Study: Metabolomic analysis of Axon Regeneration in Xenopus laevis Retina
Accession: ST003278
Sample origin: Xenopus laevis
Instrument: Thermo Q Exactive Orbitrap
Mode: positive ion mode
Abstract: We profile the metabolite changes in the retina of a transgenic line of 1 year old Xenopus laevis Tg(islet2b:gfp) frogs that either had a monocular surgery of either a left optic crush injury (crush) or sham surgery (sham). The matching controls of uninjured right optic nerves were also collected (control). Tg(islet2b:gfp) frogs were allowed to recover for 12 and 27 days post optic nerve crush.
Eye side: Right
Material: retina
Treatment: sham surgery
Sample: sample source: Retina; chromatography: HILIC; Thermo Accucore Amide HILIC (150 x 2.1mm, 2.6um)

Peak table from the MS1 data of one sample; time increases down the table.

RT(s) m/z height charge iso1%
276 84.058 6.1e5 - -
276 206.102 1.5e5 - -
276 96.058 8.0e4 - -
276 106.053 7.1e4 - -
277 143.118 2.0e5 - -
277 127.086 1.9e5 - -
277 173.128 1.1e5 - -
277 174.038 9.5e4 - -
277 196.144 9.4e4 - -
277 104.135 9.3e4 - -
277 255.162 8.0e4 - -
277 162.076 7.7e4 - -
277 522.281 7.1e4 - -
278 170.128 2.1e5 - -
278 103.095 1.4e5 - -
278 226.128 1.2e5 - -
278 146.081 8.9e4 - -
278 178.143 8.5e4 - -
278 123.092 7.6e4 - -
278 225.159 7.1e4 - -
280 100.087 5.8e5 - -
280 97.076 5.0e5 - -
280 153.102 1.9e5 - -
280 127.123 1.9e5 - -
280 172.169 7.6e4 - -
280 85.067 7.1e4 - -
281 86.097 8.1e5 - -
281 254.159 8.1e5 - -
281 111.092 5.8e5 - -
281 580.407 4.7e5 1 38
281 115.087 4.3e5 - -
281 554.391 3.3e5 - -
281 552.375 3.2e5 - -
281 117.113 2.3e5 - -
281 158.117 1.6e5 - -
281 167.117 1.5e5 - -
281 159.157 1.4e5 - -
281 169.133 1.4e5 - -
281 99.092 1.4e5 - -
281 592.263 1.4e5 - -
